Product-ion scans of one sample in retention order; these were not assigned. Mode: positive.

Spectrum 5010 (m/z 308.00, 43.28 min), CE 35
(174.95,116)
(176.93,43)
(178.94,22)
(180.02,26)
(201.86,323)
(202.91,44)
(207.93,97)
(208.93,156)
(215.93,35)
(222.80,28)
(237.87,51)
(243.92,964)
(244.96,235)
(246.06,45)
(265.81,710)
(266.74,49)
(266.99,44)
(279.91,1000)
(280.91,130)
(291.06,31)

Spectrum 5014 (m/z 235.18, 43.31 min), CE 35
(85.93,1000)
(86.95,59)
(194.79,27)

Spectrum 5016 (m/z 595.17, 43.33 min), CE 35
(415.03,114)
(433.05,1000)
(434.00,131)
(577.02,27)

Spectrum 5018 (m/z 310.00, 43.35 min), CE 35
(176.94,113)
(179.97,33)
(201.92,141)
(202.96,49)
(203.87,226)
(207.91,55)
(208.11,57)
(209.01,74)
(210.01,63)
(210.82,71)
(239.88,35)
(243.92,288)
(244.97,172)
(245.96,646)
(246.95,146)
(266.60,41)
(266.90,59)
(267.83,648)
(268.85,74)
(280.93,136)
(281.92,1000)
(282.95,96)

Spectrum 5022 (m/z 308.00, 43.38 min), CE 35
(105.85,20)
(174.92,90)
(176.95,49)
(179.93,42)
(201.87,354)
(202.90,30)
(208.01,71)
(208.99,143)
(209.95,20)
(222.83,35)
(237.85,27)
(243.91,885)
(244.95,261)
(245.88,33)
(246.08,24)
(265.86,635)
(266.82,69)
(279.90,1000)
(280.95,110)

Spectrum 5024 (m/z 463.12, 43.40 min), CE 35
(316.96,1000)
(317.97,27)

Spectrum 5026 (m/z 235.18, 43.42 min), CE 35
(85.91,1000)
(86.94,69)

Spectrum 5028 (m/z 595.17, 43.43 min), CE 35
(415.09,130)
(433.10,1000)
(434.09,170)
(576.90,20)

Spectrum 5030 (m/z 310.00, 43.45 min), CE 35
(174.94,49)
(176.87,127)
(179.91,36)
(201.90,112)
(202.96,41)
(203.92,174)
(207.95,78)
(208.98,78)
(210.00,41)
(211.01,40)
(224.92,32)
(239.94,53)
(243.91,310)
(244.95,201)
(245.96,598)
(247.00,189)
(266.83,82)
(267.86,589)
(268.87,66)
(280.97,146)
(281.92,1000)
(282.90,104)

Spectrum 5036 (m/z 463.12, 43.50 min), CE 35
(316.96,1000)

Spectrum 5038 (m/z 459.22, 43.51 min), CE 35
(135.04,82)
(175.09,123)
(193.00,105)
(211.00,1000)
(396.96,52)
(423.04,188)
(440.73,68)

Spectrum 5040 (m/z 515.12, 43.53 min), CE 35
(184.95,41)
(351.99,29)
(353.00,1000)
(354.01,162)
(395.05,28)
(396.21,22)
(425.00,126)
(425.99,47)
(428.12,30)
(500.06,142)
(501.03,43)
(502.04,21)

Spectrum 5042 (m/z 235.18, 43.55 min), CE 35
(85.92,1000)
(86.94,58)

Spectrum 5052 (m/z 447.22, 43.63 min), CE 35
(147.05,73)
(165.15,51)
(182.99,128)
(200.99,52)
(211.00,99)
(267.08,763)
(268.10,131)
(285.14,1000)
(286.10,109)
(302.93,179)
(303.93,41)
(309.08,134)
(312.93,57)
(313.13,58)
(327.05,154)
(339.26,46)
(355.09,68)
(393.12,215)
(411.05,708)
(412.07,113)
(429.08,619)
(430.05,103)

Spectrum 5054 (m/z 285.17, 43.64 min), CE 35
(90.92,38)
(98.92,29)
(104.96,134)
(106.95,27)
(118.90,47)
(119.08,32)
(120.94,56)
(123.01,90)
(132.81,27)
(136.96,26)
(147.04,1000)
(148.00,121)
(157.00,24)
(165.02,997)
(166.02,115)
(175.00,33)
(182.95,173)
(193.00,225)
(210.96,336)
(212.00,43)
(267.04,589)
(268.09,146)

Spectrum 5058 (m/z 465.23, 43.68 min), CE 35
(285.10,134)
(301.10,49)
(302.00,113)
(302.99,1000)
(304.00,126)
(317.04,160)
(318.02,325)
(319.01,45)
(446.09,30)
(447.06,396)
(448.05,22)

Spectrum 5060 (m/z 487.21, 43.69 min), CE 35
(202.99,24)
(277.01,29)
(325.13,97)
(326.08,20)
(443.19,1000)
(444.15,207)
(445.19,26)
(469.08,81)

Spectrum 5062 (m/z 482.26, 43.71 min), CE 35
(285.14,140)
(301.02,189)
(302.04,273)
(302.93,71)
(319.04,74)
(401.04,97)
(401.48,47)
(437.10,62)
(439.86,193)
(440.83,29)
(441.86,92)
(447.14,1000)
(463.70,37)
(464.71,466)

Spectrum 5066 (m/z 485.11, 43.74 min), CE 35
(185.01,53)
(259.01,40)
(276.92,54)
(285.19,64)
(300.92,28)
(301.13,54)
(322.99,677)
(323.61,41)
(323.94,131)
(325.18,76)
(383.06,28)
(394.88,69)
(395.08,64)
(425.04,28)
(443.19,1000)
(447.15,37)
(449.05,74)
(466.55,40)
(466.78,44)
(467.01,51)
(469.10,91)
(469.31,79)

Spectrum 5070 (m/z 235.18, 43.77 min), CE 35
(85.90,1000)
(86.96,51)

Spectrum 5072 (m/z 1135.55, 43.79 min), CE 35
(452.71,394)
(453.01,827)
(453.19,952)
(453.35,1000)
(470.88,923)
(471.18,955)
(489.08,420)
(611.18,391)
(629.19,826)
(634.91,367)
(646.74,608)
(810.88,455)
(827.04,489)
(988.97,973)
(989.17,818)
(1079.62,511)
(1089.14,373)
(1089.37,367)
(1089.54,385)
(1091.24,956)
(1091.77,398)
(1092.15,647)

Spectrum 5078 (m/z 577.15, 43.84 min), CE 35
(415.09,1000)
(416.10,94)

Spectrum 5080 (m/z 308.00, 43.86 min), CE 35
(174.91,107)
(176.91,71)
(179.95,43)
(190.90,22)
(201.83,391)
(202.88,32)
(208.05,108)
(209.04,135)
(210.02,25)
(215.86,22)
(237.91,21)
(243.93,1000)
(244.94,248)
(245.86,37)
(265.82,619)
(266.80,62)
(279.91,918)
(280.95,91)

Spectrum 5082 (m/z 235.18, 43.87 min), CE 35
(85.97,1000)
(86.95,47)

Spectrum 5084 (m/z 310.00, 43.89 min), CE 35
(174.94,53)
(176.95,127)
(201.80,99)
(201.99,98)
(202.90,42)
(203.86,174)
(207.96,59)
(209.05,118)
(210.05,42)
(210.94,68)
(239.97,59)
(243.91,326)
(244.95,234)
(245.97,609)
(246.92,157)
(265.83,44)
(266.82,70)
(267.81,639)
(268.82,83)
(280.95,131)
(281.99,1000)
(282.92,132)

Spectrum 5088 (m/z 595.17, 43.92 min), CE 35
(415.04,112)
(433.09,1000)
(434.02,155)

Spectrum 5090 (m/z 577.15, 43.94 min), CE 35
(415.06,1000)
(416.05,105)

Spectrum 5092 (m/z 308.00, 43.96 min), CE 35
(174.92,117)
(176.94,43)
(179.95,25)
(201.89,323)
(202.90,34)
(207.83,67)
(207.99,76)
(208.96,129)
(215.93,37)
(222.91,25)
(237.84,36)
(243.99,941)
(244.95,246)
(246.13,21)
(265.86,642)
(266.86,77)
(279.91,1000)
(280.94,172)

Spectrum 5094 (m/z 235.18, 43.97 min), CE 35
(85.91,1000)
(86.92,49)

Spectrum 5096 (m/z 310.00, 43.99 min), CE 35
(174.95,48)
(176.90,99)
(201.84,104)
(202.85,32)
(203.96,230)
(208.04,34)
(209.06,76)
(210.00,43)
(240.09,27)
(243.94,229)
(244.91,165)
(245.11,133)
(245.98,625)
(247.00,185)
(265.86,35)
(266.84,52)
(267.83,573)
(268.95,57)
(281.00,151)
(281.95,1000)
(282.64,28)
(282.99,98)

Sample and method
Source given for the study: Lotus japonicus
Mass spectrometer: LTQ-FT (Thermo Fisher Scientific)
Run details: ecotype: MG-20; tissue: stem; organism: Lotus japonicus
Dataset: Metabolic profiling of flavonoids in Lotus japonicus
